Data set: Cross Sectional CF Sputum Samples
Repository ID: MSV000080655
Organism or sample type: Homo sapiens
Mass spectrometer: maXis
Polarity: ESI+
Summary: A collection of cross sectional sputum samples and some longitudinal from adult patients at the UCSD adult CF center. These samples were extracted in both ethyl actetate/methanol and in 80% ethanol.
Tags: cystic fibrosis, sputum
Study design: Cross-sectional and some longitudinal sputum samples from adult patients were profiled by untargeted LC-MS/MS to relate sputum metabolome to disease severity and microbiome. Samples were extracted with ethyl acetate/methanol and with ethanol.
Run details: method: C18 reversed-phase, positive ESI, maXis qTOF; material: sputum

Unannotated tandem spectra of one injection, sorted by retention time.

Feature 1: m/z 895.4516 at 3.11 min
m/z,int
895.4510,100
693.3561,33
694.3506,16
483.2392,16
129.1030,15
665.3472,15
693.4207,12
484.2174,11
413.2386,10
524.2629,10
677.3282,10
527.2800,9
476.2328,8
597.8066,8
892.4261,8
414.2391,8
369.1772,8
279.1389,8
676.3363,8
414.2078,7
580.2662,7
425.7694,7

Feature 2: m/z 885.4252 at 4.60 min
m/z,int
626.2747,100
643.2568,99
572.2142,93
229.1526,87
756.3456,75
215.1384,70
201.0812,63
698.3010,53
187.1493,52
882.9985,52
349.1569,49
359.1725,49
784.8851,48
441.2780,47
203.1011,46
258.1051,46
687.6777,45
326.2077,44
527.2914,43
883.4357,43
587.3302,43
110.0703,41

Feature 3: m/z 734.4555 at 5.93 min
m/z,int
437.1913,100
438.1987,38
184.0694,20
437.2513,19
439.1997,11
136.0792,10
526.8213,8
183.1487,8
65.9483,7
466.2083,7
107.9863,7
260.8108,7
401.0118,7
704.3497,6
572.0907,6
321.2574,6
454.1742,6
499.8980,6
317.2225,6
159.1113,6
291.0370,6
453.1792,6

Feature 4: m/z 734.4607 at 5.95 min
m/z,int
437.1916,100
438.1959,46
184.0743,14
439.1919,11
107.0628,10
101.0728,9
375.0644,9
136.0769,9
129.1073,9
344.2184,9
223.0577,8
186.0467,8
552.2993,8
450.2552,8
395.2127,8
437.3485,8
438.2975,8
263.2047,7
374.4409,7
616.8336,7
318.2996,7
387.2740,7

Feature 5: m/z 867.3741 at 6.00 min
m/z,int
453.1671,100
454.1761,33
437.1926,25
455.1630,15
490.2932,13
438.1969,9
215.1364,8
525.2717,8
392.2077,8
718.3796,8
562.1310,8
746.3422,8
131.0255,7
442.2603,7
115.0837,7
156.0844,7
136.0771,7
377.1469,7
204.0919,7
306.1470,7
337.1485,6
700.3887,6

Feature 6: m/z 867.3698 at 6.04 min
m/z,int
453.1659,100
454.1709,40
437.1976,18
450.3241,16
455.1622,9
91.0576,6
718.9388,5
135.0008,5
137.0667,5
181.0617,5
207.1247,5
752.3113,5
515.2869,4
575.0953,4
454.4414,4
698.1962,4
405.0268,4
838.3873,4
673.2725,4
184.8692,4
451.3447,4
497.7938,4

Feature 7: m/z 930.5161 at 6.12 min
m/z,int
358.1719,100
359.1698,31
471.2580,11
490.2867,11
341.1389,10
104.1084,9
472.2481,9
212.1065,8
415.2203,8
214.1089,7
540.3119,7
342.1397,7
530.9998,7
131.0526,7
131.0777,7
215.0698,7
358.2466,7
147.0708,7
517.3190,7
598.2149,7
875.4120,7
445.8245,7

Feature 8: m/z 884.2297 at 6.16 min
m/z,int
358.1718,100
341.1447,23
359.1739,17
468.3117,14
212.0959,13
230.1078,13
437.1941,11
471.2543,11
457.2279,11
360.1747,10
242.1579,10
438.1852,9
340.1645,8
452.2744,8
494.3119,8
269.8744,8
101.0750,8
147.0788,8
156.0421,7
384.0149,7
467.2610,7
423.2336,7

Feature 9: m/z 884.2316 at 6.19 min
m/z,int
358.1725,100
359.1793,32
341.1445,28
437.1961,23
147.0754,15
148.0833,14
471.2640,14
517.3181,14
575.3341,14
516.3033,13
438.1979,12
665.4247,12
575.2817,12
484.2359,12
351.7469,11
784.0241,11
454.1664,11
329.2635,11
710.3409,11
768.2130,11
104.1053,11
494.3362,11

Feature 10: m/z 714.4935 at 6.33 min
m/z,int
282.2792,100
300.2899,22
437.1965,16
283.2827,13
284.2882,11
136.0794,9
301.2972,8
252.2678,7
361.6962,6
111.1157,6
430.2444,6
282.3348,5
409.1543,5
264.2640,5
352.1943,5
582.3742,5
86.1002,5
157.1442,5
253.2737,5
438.1710,5
571.2073,5
212.2023,5

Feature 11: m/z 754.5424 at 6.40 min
m/z,int
754.5428,100
382.2678,51
437.1910,49
337.1066,25
495.3539,21
467.3592,19
260.2015,17
268.2259,12
484.2515,11
200.1438,10
338.1107,10
383.2685,10
543.3173,10
438.1987,10
339.1052,10
487.3232,10
287.1671,10
542.3286,10
84.0822,9
337.2783,9
268.2481,8
497.3493,8

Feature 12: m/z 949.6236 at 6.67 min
m/z,int
496.3383,100
184.0724,70
498.2519,30
518.3205,26
497.3406,25
568.3454,21
810.8665,11
86.0982,11
156.0469,10
496.4297,10
528.1957,10
104.1010,10
341.2559,10
422.2366,10
476.2845,10
614.3429,10
877.5895,10
93.0583,10
149.0328,10
463.2299,9
499.2607,9
945.9780,9

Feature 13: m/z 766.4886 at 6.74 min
m/z,int
518.3206,100
519.3242,87
496.3348,30
520.3470,23
497.3339,18
184.0768,17
544.3407,15
545.3411,15
459.2458,14
215.1458,13
729.2200,12
104.1083,11
524.0648,11
105.1075,11
545.4351,11
339.3053,10
541.3110,10
485.2466,10
337.1082,10
433.9260,10
577.5052,9
333.8203,9

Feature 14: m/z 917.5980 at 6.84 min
m/z,int
480.3073,100
438.2978,41
462.3013,21
339.2893,20
481.3096,18
439.2992,16
544.3376,14
482.2612,12
184.0710,10
482.3619,10
155.0038,8
216.0582,7
482.3106,7
545.3323,7
341.2926,7
420.2779,6
155.0304,5
485.2698,5
420.7063,5
395.2604,5
340.2964,5
480.3717,5

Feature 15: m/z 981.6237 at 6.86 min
m/z,int
544.3343,100
545.3389,42
546.3453,17
485.2584,17
502.2872,16
104.1072,15
504.3401,13
522.3555,11
523.3483,6
106.0532,6
317.0808,5
444.2477,5
518.3191,5
133.0813,5
174.0844,5
497.3475,5
380.3032,5
506.3546,5
325.1815,4
146.9820,4
345.1301,4
168.0706,4

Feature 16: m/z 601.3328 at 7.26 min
m/z,int
341.3034,100
342.3091,28
487.2810,28
86.0982,21
546.3481,19
98.9864,17
184.0735,17
146.9804,15
488.2857,15
81.0710,15
261.0340,13
109.1014,12
201.1179,12
337.2029,12
173.0227,11
219.1293,10
260.1660,10
155.0133,10
143.1213,10
385.6758,10
182.9120,10
169.1289,10

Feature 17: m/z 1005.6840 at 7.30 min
m/z,int
524.3698,100
525.3729,44
184.0728,31
526.2891,29
482.3244,13
526.3692,10
341.2974,7
523.3525,6
546.3515,6
504.3047,6
464.3205,5
185.0783,5
524.4385,5
106.0573,5
487.2777,4
169.9909,4
383.4305,4
490.3702,4
526.6298,4
604.3083,4
424.3596,3
827.3376,3

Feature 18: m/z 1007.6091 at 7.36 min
m/z,int
524.3693,100
546.3531,31
184.0742,26
524.4267,18
104.1073,17
482.3345,13
525.3731,13
526.2932,13
483.3467,12
526.3809,11
546.4154,11
547.3481,11
644.2153,11
816.3962,11
326.1721,11
523.7147,11
442.9252,10
528.2877,10
356.0924,10
168.0372,10
246.1431,10
644.2579,10

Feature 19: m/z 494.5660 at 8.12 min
m/z,int
494.5654,100
184.0721,19
140.0690,12
137.0062,11
337.0280,11
270.3105,10
156.0843,10
97.0743,9
298.0104,9
256.8899,9
267.1854,9
242.2847,9
343.1796,9
286.1271,8
417.3780,8
85.0996,8
437.1995,8
465.2564,8
47.9148,8
369.1824,8
310.7905,7
113.0455,7

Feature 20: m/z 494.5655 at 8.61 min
m/z,int
494.5645,100
307.1112,13
270.3192,10
129.1619,7
376.1173,7
161.0988,6
234.1129,6
308.1542,6
347.1578,6
432.3878,6
184.0758,5
147.1132,5
372.1760,5
486.5358,5
475.8782,5
140.0692,5
437.7574,5
251.0455,5
159.1167,5
302.1398,4
453.3835,4
242.2811,4

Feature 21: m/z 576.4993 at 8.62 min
m/z,int
298.3102,100
576.4993,69
219.1749,37
299.3141,24
475.3666,18
222.8744,14
305.2125,13
326.2192,13
107.0878,12
171.0634,12
236.9248,12
181.0835,12
218.0955,12
125.0961,12
205.1216,12
160.0484,12
203.1448,12
233.8414,12
502.4004,12
315.0002,11
249.1529,11
265.1086,11

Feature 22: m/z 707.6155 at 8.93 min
m/z,int
365.3022,100
184.0735,74
377.2413,30
366.3073,24
186.0796,10
185.0725,9
372.9085,6
378.2476,6
367.3094,5
363.2890,5
358.2451,4
137.1343,4
704.4420,4
392.2946,4
105.9183,4
181.0539,4
250.1767,4
291.7365,4
365.3696,4
339.2810,4
352.2019,4
104.1053,4

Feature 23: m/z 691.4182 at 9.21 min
m/z,int
691.4173,100
689.4525,19
233.0940,16
138.1021,13
226.2523,13
201.1210,12
286.3157,12
322.1280,12
479.2751,12
688.4871,12
351.3184,12
381.3125,12
688.5341,12
438.2979,12
501.9055,12
334.8858,12
351.2364,11
157.0820,11
184.0729,11
263.9508,11
315.0811,11
98.0935,11

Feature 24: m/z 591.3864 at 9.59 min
m/z,int
591.3860,100
480.2664,16
479.2571,11
181.0512,11
588.5532,9
237.0623,8
257.0813,8
245.1026,8
130.0648,8
424.2045,7
586.2427,7
587.5562,7
405.1953,7
531.0237,7
211.2074,7
428.4569,7
378.6657,7
175.0933,6
505.4209,6
327.3329,6
200.8363,6
313.2769,6

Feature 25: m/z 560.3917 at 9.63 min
m/z,int
197.0802,100
560.3925,93
500.3680,59
501.3716,26
254.1369,24
388.2452,21
151.0750,20
558.3781,19
236.1288,17
448.2612,16
208.1357,13
179.0686,12
305.1712,12
190.1216,10
389.2478,10
191.1107,8
255.1422,8
199.0999,8
238.1314,8
252.1236,8
239.0881,8
446.2507,8

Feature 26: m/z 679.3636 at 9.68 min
m/z,int
643.2928,100
621.3107,58
565.2404,54
509.1858,48
453.1234,36
335.1746,35
566.2427,33
271.2005,32
622.3181,29
510.1877,28
511.1934,27
279.1601,27
296.1535,20
495.6587,20
279.1177,19
207.0992,19
272.2007,19
336.1806,18
433.1400,18
215.1447,18
454.1419,18
232.0843,17

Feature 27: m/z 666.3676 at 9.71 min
m/z,int
621.3104,100
622.3165,44
509.1823,41
663.4057,22
337.2729,19
510.1918,18
280.1169,17
223.0512,17
565.2518,17
279.1128,15
622.3867,14
215.1587,13
119.0845,13
510.1731,12
453.1185,12
109.1028,11
243.1644,11
271.8736,11
271.2479,11
487.3731,11
510.2680,11
239.0467,11

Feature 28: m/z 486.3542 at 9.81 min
m/z,int
486.3527,100
374.2260,48
167.0715,25
375.2319,23
361.1944,19
262.1040,12
244.8753,11
102.0667,10
149.0573,10
105.0648,10
209.0748,9
429.2924,9
184.8945,9
417.2567,9
167.1314,8
241.1226,8
249.0725,8
160.0431,8
90.9761,8
256.9091,8
363.1607,8
135.0794,8

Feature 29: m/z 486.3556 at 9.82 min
m/z,int
486.3554,100
374.2300,45
262.1033,20
361.1884,13
375.2326,11
168.0733,8
259.2883,6
305.1234,6
148.1267,5
149.0597,5
199.8457,5
207.0647,5
443.7036,5
341.1240,5
352.1904,5
97.1017,4
127.0422,4
195.1194,4
263.1164,4
376.2394,4
176.0652,4
432.8459,4

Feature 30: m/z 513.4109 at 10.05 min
m/z,int
513.4117,100
511.5815,12
510.5662,11
511.3899,7
123.0388,7
216.9222,5
320.1431,5
198.8632,5
255.2959,5
245.0711,5
464.1118,5
177.1138,5
116.0495,5
175.1431,5
167.1389,4
440.9564,4
177.0821,4
309.2572,4
509.5895,4
150.9782,4
265.2697,4
337.1043,4
